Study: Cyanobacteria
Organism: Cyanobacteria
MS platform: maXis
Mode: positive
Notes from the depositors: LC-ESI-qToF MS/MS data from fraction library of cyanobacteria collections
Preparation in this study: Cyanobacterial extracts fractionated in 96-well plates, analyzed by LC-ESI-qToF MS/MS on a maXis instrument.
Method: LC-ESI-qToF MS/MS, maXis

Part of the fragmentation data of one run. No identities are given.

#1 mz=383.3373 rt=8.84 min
# > 40 %
331.2077, 313.2059, 295.1935
# 10–40 %
381.2974, 381.2210, 380.3315, 368.3827, 368.3445, 366.3647, 365.2493, 360.8180, 358.2652, 357.6890, 342.2236, 334.8666, 331.1729, 321.0805, 319.0509, 318.8270, 314.2046, 306.2766, 303.2295, 301.2061, 296.1936, 293.1133, 212.9803, 189.0915, 189.0423, 135.1133, 135.0046, 100.0743

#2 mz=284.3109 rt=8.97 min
# > 40 %
260.0692, 242.0030, 209.1951, 209.0828, 189.1599, 179.0926, 151.0362, 144.1240, 135.1133, 115.0705, 107.0819

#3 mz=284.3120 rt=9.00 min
# > 40 %
269.3071, 268.2969, 265.1783, 247.1199, 245.0375, 242.2787, 242.1238, 235.8717, 232.2452, 226.8956, 226.2156, 129.0928, 109.0994, 107.0849, 102.0893
# 10–40 %
282.2861, 277.3223, 267.8668, 230.8702, 217.0720, 201.0516, 167.1427, 151.8764, 151.0044, 150.0838, 135.1179

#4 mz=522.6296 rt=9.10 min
# > 40 %
520.3524, 519.3359, 519.2634, 515.8267, 504.2571, 501.8777, 497.3357, 495.3448, 479.3497, 456.8329, 442.0403, 418.1032, 417.4645, 403.9087, 399.2025, 392.3014, 389.8533, 389.4408, 389.0089, 386.9233, 382.2896, 346.7856, 324.1583, 321.8599, 321.8226, 320.8583, 283.0757, 271.3180, 270.3107, 257.2268, 235.1325, 226.0389, 220.9392, 111.1168, 97.0943
# 10–40 %
443.2821

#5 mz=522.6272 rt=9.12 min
# > 40 %
520.4885, 520.3204, 505.3525, 485.2901, 480.3547, 480.2282, 463.8617, 453.3512, 438.9949, 427.8202, 425.2347, 424.3528, 407.2047, 397.8555, 395.1052, 386.9114, 373.3075, 372.1667, 348.8270, 343.0264, 337.8522, 327.9389, 319.8919, 319.6767, 311.1932, 305.9037, 288.9458, 288.9187, 282.3060, 270.3269, 270.2811, 256.9587, 238.1819, 200.9473, 165.0111, 121.0276

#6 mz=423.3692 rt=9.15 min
# > 40 %
288.9225, 226.9503, 220.9284, 157.0407
# 10–40 %
421.2272, 407.2308, 393.2474, 387.3416, 385.2328, 382.2078, 367.2673, 367.2216, 364.1198, 359.1276, 357.1427, 356.9020, 350.2108, 349.1500, 344.3691, 331.2193, 321.1341, 303.3155, 297.0843, 295.1902, 286.9898, 280.0429, 259.1581, 255.1112, 251.1278, 229.0829, 216.9308, 181.0741

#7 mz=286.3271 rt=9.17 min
# > 40 %
284.2932
# 10–40 %
284.1448, 278.2475, 268.2945, 265.7780, 261.9872, 247.1259, 245.0777, 220.9311, 217.1114, 215.1816, 211.2698, 203.0912, 183.2043, 174.1017, 173.0057, 162.1372, 158.1127, 134.9721

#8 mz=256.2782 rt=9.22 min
# > 40 %
243.1099, 243.0478, 238.2515, 199.0250, 189.0862, 184.2109, 170.0164, 165.1597, 163.1452, 135.1158, 125.8549, 113.0640, 100.8604, 97.8588, 93.0695, 71.9547

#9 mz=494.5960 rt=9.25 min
# > 40 %
492.2935, 492.1302, 491.8079, 430.6743, 362.9201, 357.1624, 346.2414, 304.2112, 289.9281, 270.3162, 243.2991, 242.2850, 226.9561, 158.9675, 133.0898
# 10–40 %
491.3490, 288.9155

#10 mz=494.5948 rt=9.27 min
# > 40 %
492.5401, 362.9255, 294.9381, 288.9194, 226.9517
# 10–40 %
492.5554, 492.2050, 491.3038, 473.4491, 468.1245, 457.3867, 436.7758, 434.3262, 432.8042, 417.2008, 413.7282, 412.2397, 408.8925, 392.7870, 381.3340, 373.2158, 368.1844, 365.0557, 359.2570, 354.8380, 301.1055, 288.9835, 270.3073, 258.2433, 256.7900, 242.9392, 213.0705, 210.1175, 158.9751, 135.0556, 129.9854

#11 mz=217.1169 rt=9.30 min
# > 40 %
215.1220, 215.0816, 199.1290
# 10–40 %
124.1149

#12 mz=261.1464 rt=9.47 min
# > 40 %
259.2820, 258.2780
# 10–40 %
259.1224, 258.1375, 258.1055, 257.2639, 257.0978, 256.2616, 244.8604, 203.0335, 198.9322, 188.9766, 179.1433, 178.0050, 162.9748, 162.1120, 153.9314, 146.0659, 138.8965
